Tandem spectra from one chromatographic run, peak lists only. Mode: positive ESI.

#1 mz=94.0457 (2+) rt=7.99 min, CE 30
strong (>30%): 71.0299
medium (5-30%): 100.0249 82.5379 82.0145 80.0351 71.5304 62.0246 59.5220
weak (<5%): 72.0286

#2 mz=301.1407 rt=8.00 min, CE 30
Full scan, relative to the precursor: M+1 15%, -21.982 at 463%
strong (>30%): 301.1411 165.0794 93.8632 86.0972 84.9604

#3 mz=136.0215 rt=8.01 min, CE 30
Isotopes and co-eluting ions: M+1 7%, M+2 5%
strong (>30%): 136.0217
weak (<5%): 109.0108

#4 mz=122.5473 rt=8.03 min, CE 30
strong (>30%): 79.0186 70.0134 56.9656
medium (5-30%): 88.0238 61.0081

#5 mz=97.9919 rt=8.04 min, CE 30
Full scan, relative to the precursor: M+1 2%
strong (>30%): 87.0047 56.9657
medium (5-30%): 77.9997 74.9983 72.9381 71.9413 57.0455

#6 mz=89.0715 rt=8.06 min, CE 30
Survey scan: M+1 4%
strong (>30%): 72.0452
medium (5-30%): 89.0716

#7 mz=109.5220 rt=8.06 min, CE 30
strong (>30%): 87.0046
medium (5-30%): 77.9994 74.9983 71.9410 65.9931
weak (<5%): 96.0096 72.9379

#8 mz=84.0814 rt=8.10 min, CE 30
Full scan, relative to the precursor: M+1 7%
strong (>30%): 84.0813 56.1122 54.3090

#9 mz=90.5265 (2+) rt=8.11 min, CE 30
strong (>30%): 73.0485 56.9657
medium (5-30%): 79.0187 72.0815 72.0452 67.5107 58.5055
weak (<5%): 165.0751

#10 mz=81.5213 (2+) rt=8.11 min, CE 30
strong (>30%): 79.0551 65.9944
medium (5-30%): 131.8712 113.7158 63.0073 56.9657
weak (<5%): 93.7455 71.1359 69.8982 53.0396

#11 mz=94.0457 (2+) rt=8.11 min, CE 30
strong (>30%): 71.0299
medium (5-30%): 82.5378 82.0146 80.0351 72.0287 71.5304 62.0247 59.5220
weak (<5%): 100.0249

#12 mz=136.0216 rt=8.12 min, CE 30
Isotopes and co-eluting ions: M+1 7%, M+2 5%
strong (>30%): 136.0217
weak (<5%): 109.0113

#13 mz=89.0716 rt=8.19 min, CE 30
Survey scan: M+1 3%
strong (>30%): 72.0452
medium (5-30%): 89.0716

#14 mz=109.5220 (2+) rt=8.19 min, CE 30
strong (>30%): 113.9641 112.9672 87.0046 86.5063
medium (5-30%): 131.9745 77.9994 77.5010 74.9984 71.9411 65.9931

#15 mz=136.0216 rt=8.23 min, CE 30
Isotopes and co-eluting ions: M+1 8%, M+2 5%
strong (>30%): 136.0217
weak (<5%): 109.0110

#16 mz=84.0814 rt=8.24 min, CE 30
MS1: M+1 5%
strong (>30%): 84.0816 78.0106 71.9218 68.1007 56.9658 53.0031

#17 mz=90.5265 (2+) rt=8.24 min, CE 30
strong (>30%): 73.0485 56.9657
medium (5-30%): 165.0723 79.0189 72.0816 67.5108
weak (<5%): 58.5056

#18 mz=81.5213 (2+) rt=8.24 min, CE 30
strong (>30%): 79.0550 65.9944 56.9656
medium (5-30%): 63.0073
weak (<5%): 88.2263 71.0064 59.8770 57.1973 52.2469

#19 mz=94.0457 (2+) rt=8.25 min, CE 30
strong (>30%): 71.0299
medium (5-30%): 100.0250 80.0350 72.0286 71.5304 62.0246 59.5220
weak (<5%): 82.0145

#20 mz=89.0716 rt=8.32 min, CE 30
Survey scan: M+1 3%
strong (>30%): 72.0452
medium (5-30%): 89.0716

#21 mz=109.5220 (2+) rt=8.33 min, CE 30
strong (>30%): 113.9641 112.9672 87.0046 86.5063 77.5011
medium (5-30%): 131.9742 130.9777 77.9994 74.9984 71.9409

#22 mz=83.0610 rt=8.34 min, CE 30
strong (>30%): 83.0613 71.0299 55.0551
medium (5-30%): 81.0926

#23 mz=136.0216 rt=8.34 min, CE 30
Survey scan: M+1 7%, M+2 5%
strong (>30%): 136.0216
weak (<5%): 109.0112

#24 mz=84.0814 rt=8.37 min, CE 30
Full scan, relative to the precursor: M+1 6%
strong (>30%): 84.0816 67.9608

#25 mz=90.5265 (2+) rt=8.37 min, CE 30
strong (>30%): 73.0485 56.9657
medium (5-30%): 165.0544 79.0186 72.0816 72.0452 67.5107

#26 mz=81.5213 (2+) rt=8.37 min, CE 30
strong (>30%): 79.0549 65.9943 63.0072
medium (5-30%): 147.5679 113.3869 87.5763 64.0151 58.0002 56.9656 53.4336

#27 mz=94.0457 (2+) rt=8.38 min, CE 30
strong (>30%): 71.0299
medium (5-30%): 100.0249 82.0145 80.0351 71.5305 62.0247 59.5220
weak (<5%): 82.5378 72.0287

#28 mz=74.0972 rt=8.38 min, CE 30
strong (>30%): 74.0972
weak (<5%): 50.9487

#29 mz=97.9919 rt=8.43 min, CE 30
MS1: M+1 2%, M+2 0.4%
strong (>30%): 56.9657
medium (5-30%): 87.0051 74.9984 71.9410 57.0456
weak (<5%): 75.9378

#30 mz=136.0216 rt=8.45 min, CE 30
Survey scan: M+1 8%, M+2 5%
strong (>30%): 136.0217
weak (<5%): 109.0112

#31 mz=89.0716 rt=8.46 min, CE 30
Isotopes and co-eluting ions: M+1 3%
strong (>30%): 72.0452
medium (5-30%): 89.0716

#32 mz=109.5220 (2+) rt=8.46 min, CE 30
strong (>30%): 113.9640 112.9672 87.0045 86.5063 77.5010
medium (5-30%): 131.9746 77.9995 74.9984 71.9411 67.0550

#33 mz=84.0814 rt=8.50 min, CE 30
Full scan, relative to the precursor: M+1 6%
strong (>30%): 84.0817 71.9526 55.9865 53.0029

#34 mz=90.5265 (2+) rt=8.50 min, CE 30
strong (>30%): 73.0486 72.0816 56.9657
medium (5-30%): 172.8072 165.0652 125.1905 79.0186 67.5106 65.0394 58.5055

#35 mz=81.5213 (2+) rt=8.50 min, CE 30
strong (>30%): 79.0549 65.9944 63.0072
medium (5-30%): 148.9748 91.9113 72.3488 67.0114 64.0152 56.9656 54.9433

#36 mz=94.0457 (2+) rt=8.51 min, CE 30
strong (>30%): 71.0299
medium (5-30%): 100.0249 82.5377 82.0146 80.0350 72.0287 71.5304 62.0247 59.5220

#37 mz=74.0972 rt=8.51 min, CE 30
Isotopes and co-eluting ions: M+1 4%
strong (>30%): 74.0972
weak (<5%): 63.0901 59.8862 55.0349

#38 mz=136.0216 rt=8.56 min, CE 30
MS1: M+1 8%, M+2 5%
strong (>30%): 136.0217
weak (<5%): 109.0112

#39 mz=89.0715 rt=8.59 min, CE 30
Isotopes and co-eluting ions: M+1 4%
strong (>30%): 72.0452
medium (5-30%): 89.0716

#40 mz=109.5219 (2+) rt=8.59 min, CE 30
strong (>30%): 112.9672 87.0045 86.5062
medium (5-30%): 131.9745 130.9780 113.9640 77.9995 77.5010 74.9984 71.9410

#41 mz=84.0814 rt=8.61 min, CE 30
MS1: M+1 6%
strong (>30%): 81.2062 80.8783 80.8266 76.0283 52.6109

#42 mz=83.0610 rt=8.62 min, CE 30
strong (>30%): 83.0611 71.0299 55.0550

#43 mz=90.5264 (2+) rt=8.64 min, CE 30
strong (>30%): 73.0484 65.0394 56.9656
medium (5-30%): 165.0582 72.0815 67.5107
weak (<5%): 79.0185 58.5054

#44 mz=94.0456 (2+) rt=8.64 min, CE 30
strong (>30%): 71.0299
medium (5-30%): 82.0144 80.0351 71.5303 62.0247 59.5220
weak (<5%): 100.0249 72.0286

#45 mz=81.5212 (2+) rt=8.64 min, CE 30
strong (>30%): 79.0550 65.9944
medium (5-30%): 99.7570 92.6222 88.7022 83.2869 68.2725 67.0291 63.0073 56.9657

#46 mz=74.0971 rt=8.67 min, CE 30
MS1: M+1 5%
strong (>30%): 74.0971
weak (<5%): 65.0767

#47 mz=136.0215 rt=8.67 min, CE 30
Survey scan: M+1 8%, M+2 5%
strong (>30%): 136.0217
weak (<5%): 109.0111

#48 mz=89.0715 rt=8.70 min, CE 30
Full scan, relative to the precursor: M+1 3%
strong (>30%): 72.0452
medium (5-30%): 89.0715

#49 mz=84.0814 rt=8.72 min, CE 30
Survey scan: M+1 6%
strong (>30%): 84.0814 63.9746 63.0058 55.0550

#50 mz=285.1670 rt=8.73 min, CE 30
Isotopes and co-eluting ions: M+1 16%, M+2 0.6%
strong (>30%): 173.0423 155.0314
medium (5-30%): 180.0899 165.0547 153.9956 80.9720 76.0043

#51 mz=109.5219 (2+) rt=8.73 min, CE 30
strong (>30%): 112.9672 86.5063 77.5010
medium (5-30%): 130.9776 113.9642 87.0044 74.9983 71.9410 67.0551

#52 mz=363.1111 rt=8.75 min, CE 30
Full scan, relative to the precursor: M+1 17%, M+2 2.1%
strong (>30%): 297.0649 253.0754 235.0630 197.0114 179.0013 165.0544 160.9909 131.0382 56.9656
medium (5-30%): 108.9087

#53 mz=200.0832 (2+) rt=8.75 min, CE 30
strong (>30%): 341.3153 250.9118 165.0527 126.3048 90.5418 89.7140 86.6023 74.0975 67.8876 57.0707

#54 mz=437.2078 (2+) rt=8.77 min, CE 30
strong (>30%): 297.0648 279.0538 253.0740 222.9910 195.0129 186.0076 149.0233
medium (5-30%): 235.0642 179.0018 92.6200

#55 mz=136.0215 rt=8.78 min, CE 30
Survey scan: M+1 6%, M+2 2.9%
strong (>30%): 136.0217
weak (<5%): 109.0110

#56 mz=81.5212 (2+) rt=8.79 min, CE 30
strong (>30%): 79.0549 65.9943
medium (5-30%): 142.2206 121.8293 120.9552 92.6194 64.0151 63.0073 52.8965 50.9670

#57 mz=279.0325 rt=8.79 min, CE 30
strong (>30%): 149.0235
medium (5-30%): 57.0708

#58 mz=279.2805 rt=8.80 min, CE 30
strong (>30%): 149.0234
medium (5-30%): 150.0267 57.0707

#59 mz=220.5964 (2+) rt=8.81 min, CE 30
strong (>30%): 297.0655 279.0541 253.0750 57.0707
medium (5-30%): 241.0014 235.0640 222.9916 205.1585 131.0376 121.0050

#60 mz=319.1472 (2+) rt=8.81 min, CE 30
strong (>30%): 195.0125 186.0072 57.0708
medium (5-30%): 297.0633 253.0752 235.0640 186.5094 179.0014 165.0555 131.0383

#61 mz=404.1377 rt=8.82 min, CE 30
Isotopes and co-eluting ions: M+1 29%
strong (>30%): 363.1122 297.0646 279.0536 271.0856 253.0750 235.0643 179.0022 131.0380
medium (5-30%): 197.0121 56.9657

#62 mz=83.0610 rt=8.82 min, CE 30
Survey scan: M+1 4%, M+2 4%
strong (>30%): 83.0612 55.0551
medium (5-30%): 71.0302 59.9239 59.0380

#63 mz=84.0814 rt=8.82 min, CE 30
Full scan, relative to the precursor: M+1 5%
strong (>30%): 84.0814 80.6817 66.1051 59.2713

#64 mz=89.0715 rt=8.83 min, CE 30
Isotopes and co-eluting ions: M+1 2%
strong (>30%): 72.0452
medium (5-30%): 89.0716

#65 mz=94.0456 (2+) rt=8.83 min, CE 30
strong (>30%): 71.0299
medium (5-30%): 100.0249 82.5378 82.0144 80.0352 72.0286 71.5305 62.0247 59.5220 53.0394

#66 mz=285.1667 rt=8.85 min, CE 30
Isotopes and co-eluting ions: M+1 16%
strong (>30%): 285.1673 173.0424 155.0311
medium (5-30%): 165.0637 165.0344 165.0010 164.9772 70.0905

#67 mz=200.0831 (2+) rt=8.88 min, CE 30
strong (>30%): 341.3446 242.5342 165.0548 158.1302 140.0003 133.8006 122.5616 100.0764 92.6209 69.0707

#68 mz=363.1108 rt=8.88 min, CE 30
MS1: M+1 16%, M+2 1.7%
strong (>30%): 300.8099 237.8977 170.1276 165.0547 103.1063 77.9099

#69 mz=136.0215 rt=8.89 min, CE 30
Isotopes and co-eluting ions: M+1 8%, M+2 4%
strong (>30%): 136.0215
weak (<5%): 109.0109

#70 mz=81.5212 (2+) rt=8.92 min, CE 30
strong (>30%): 79.0550 65.9944
medium (5-30%): 127.4824 116.8234 109.0131 96.7643 79.8641 63.0073 62.7221 56.9656

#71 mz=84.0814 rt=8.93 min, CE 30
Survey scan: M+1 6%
strong (>30%): 63.7486 53.0030

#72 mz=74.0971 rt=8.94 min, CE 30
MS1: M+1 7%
strong (>30%): 74.0972 74.0608

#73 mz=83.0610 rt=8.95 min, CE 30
strong (>30%): 83.0610 71.0300 55.0551

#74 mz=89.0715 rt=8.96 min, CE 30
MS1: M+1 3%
strong (>30%): 72.0451
medium (5-30%): 89.0715

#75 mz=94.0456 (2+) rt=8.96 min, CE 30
strong (>30%): 71.0299
medium (5-30%): 100.0250 80.0354 71.5304 62.0247 59.5220 53.0394

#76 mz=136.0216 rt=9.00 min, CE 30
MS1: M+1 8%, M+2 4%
strong (>30%): 136.0218
weak (<5%): 109.0110

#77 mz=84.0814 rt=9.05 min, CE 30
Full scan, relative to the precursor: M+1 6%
strong (>30%): 84.0815 63.6274 53.0031 52.8528

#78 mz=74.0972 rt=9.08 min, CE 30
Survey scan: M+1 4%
strong (>30%): 74.0973
weak (<5%): 66.8926 61.3314

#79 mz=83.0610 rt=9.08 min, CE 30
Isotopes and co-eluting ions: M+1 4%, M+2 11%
strong (>30%): 83.0611 55.0551
medium (5-30%): 71.0300 51.9052

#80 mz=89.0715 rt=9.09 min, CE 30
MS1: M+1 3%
strong (>30%): 72.0451
medium (5-30%): 89.0715

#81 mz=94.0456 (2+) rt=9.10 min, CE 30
strong (>30%): 71.0298
medium (5-30%): 82.0143 80.0351 71.5303 62.0246 59.5219

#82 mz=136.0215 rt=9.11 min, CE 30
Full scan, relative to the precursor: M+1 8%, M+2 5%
strong (>30%): 136.0216
weak (<5%): 109.0111

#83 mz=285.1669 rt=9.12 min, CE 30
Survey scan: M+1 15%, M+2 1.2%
strong (>30%): 173.0423 165.0410
medium (5-30%): 241.2999 188.0318 155.0316

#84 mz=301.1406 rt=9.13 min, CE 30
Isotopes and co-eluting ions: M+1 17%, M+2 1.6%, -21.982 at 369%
strong (>30%): 301.1401
medium (5-30%): 287.2006 277.9261 198.2432 175.9185 170.9007 165.0410 107.0306

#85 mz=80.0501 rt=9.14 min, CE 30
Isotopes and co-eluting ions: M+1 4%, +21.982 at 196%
strong (>30%): 80.0503
medium (5-30%): 63.9986
weak (<5%): 65.9943 65.0018 64.9981 61.0116 53.0395

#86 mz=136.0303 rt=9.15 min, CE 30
strong (>30%): 109.0110

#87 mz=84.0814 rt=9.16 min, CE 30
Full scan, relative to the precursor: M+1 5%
strong (>30%): 71.1887 70.2537 64.4001 61.1285 59.2220 53.0030

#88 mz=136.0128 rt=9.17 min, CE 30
strong (>30%): 109.0112

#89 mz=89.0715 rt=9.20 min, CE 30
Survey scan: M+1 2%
strong (>30%): 72.0452
medium (5-30%): 89.0716

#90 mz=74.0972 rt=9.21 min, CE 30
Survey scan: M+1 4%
strong (>30%): 74.0972
weak (<5%): 70.0715

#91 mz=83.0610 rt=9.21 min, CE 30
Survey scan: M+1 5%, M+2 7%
strong (>30%): 83.0608 55.0551
medium (5-30%): 71.0301 58.0537

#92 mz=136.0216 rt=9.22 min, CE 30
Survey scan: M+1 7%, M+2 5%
strong (>30%): 136.0218
weak (<5%): 109.0112

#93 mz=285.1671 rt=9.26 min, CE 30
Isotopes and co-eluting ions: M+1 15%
strong (>30%): 258.7181 173.0428 165.0344 164.9549 155.0317 146.0395 114.9650 67.0464 62.0053

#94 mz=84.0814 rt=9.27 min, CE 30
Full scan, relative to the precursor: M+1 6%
strong (>30%): 84.0813 79.1947 59.3137

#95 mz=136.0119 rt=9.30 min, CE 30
strong (>30%): 109.0111

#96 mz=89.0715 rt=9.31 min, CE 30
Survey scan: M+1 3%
strong (>30%): 72.0452
medium (5-30%): 89.0716

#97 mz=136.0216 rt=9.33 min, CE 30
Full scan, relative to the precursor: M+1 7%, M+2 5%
strong (>30%): 136.0219
weak (<5%): 109.0110

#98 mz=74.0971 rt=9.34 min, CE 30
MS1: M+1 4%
strong (>30%): 74.0971
weak (<5%): 71.0222

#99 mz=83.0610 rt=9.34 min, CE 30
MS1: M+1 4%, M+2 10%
strong (>30%): 83.0611 55.0551
medium (5-30%): 65.5758 53.2848 50.7404

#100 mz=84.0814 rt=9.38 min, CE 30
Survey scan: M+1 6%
strong (>30%): 84.0815 64.3641 63.7188 58.3434 57.9239 53.0031

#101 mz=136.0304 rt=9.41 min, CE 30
strong (>30%): 109.0112

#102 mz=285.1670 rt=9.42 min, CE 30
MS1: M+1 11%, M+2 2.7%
strong (>30%): 265.0413 173.0422 165.0261 113.0674 56.9630

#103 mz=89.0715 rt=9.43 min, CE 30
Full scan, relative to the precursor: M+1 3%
strong (>30%): 72.0452
medium (5-30%): 89.0716

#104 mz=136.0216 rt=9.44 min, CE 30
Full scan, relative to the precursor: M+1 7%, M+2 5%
strong (>30%): 136.0217
weak (<5%): 109.0115

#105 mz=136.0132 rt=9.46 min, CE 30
strong (>30%): 109.0111

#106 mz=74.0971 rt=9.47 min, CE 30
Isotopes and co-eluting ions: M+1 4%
strong (>30%): 74.0972
weak (<5%): 56.0502

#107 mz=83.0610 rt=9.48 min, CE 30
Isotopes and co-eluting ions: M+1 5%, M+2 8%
strong (>30%): 83.0611 55.0551
medium (5-30%): 65.0354

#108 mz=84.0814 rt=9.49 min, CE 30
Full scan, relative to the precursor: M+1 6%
strong (>30%): 84.0815 81.6088 75.8399 66.6699 66.2808 63.8073 51.8917

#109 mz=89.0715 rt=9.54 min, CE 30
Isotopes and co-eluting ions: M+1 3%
strong (>30%): 72.0452
medium (5-30%): 89.0716

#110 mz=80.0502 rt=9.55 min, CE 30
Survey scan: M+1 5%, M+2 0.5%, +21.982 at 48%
strong (>30%): 80.0502
medium (5-30%): 63.9986
weak (<5%): 65.9943 61.0114 53.0394

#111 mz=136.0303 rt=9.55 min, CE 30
strong (>30%): 109.0114

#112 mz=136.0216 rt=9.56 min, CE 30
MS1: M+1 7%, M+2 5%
strong (>30%): 136.0217
weak (<5%): 109.0110

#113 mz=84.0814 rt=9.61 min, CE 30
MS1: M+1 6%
strong (>30%): 84.0815 53.9634 53.0031

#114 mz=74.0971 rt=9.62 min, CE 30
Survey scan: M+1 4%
strong (>30%): 74.0972
weak (<5%): 56.0502

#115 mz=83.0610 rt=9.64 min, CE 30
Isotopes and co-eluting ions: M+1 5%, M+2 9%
strong (>30%): 83.0610 55.0551
medium (5-30%): 80.3965 59.5023 59.1418

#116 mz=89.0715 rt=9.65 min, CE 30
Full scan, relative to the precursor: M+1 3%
strong (>30%): 72.0452
medium (5-30%): 89.0716

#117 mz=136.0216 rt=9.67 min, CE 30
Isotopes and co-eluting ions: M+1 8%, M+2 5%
strong (>30%): 136.0217
weak (<5%): 109.0112

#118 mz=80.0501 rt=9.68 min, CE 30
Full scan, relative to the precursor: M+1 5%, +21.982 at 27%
strong (>30%): 80.0502
medium (5-30%): 63.9986
weak (<5%): 65.9944 61.0114 53.0394

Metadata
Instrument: Thermo Q Exactive Orbitrap
Run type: pooled QC
Method: positive mode, reversed phase
Sample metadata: material: Cultured cells; chromatography: Reversed phase; Acquity UPLC HSS T3 (150 x 2.1mm,1.8um)
Title: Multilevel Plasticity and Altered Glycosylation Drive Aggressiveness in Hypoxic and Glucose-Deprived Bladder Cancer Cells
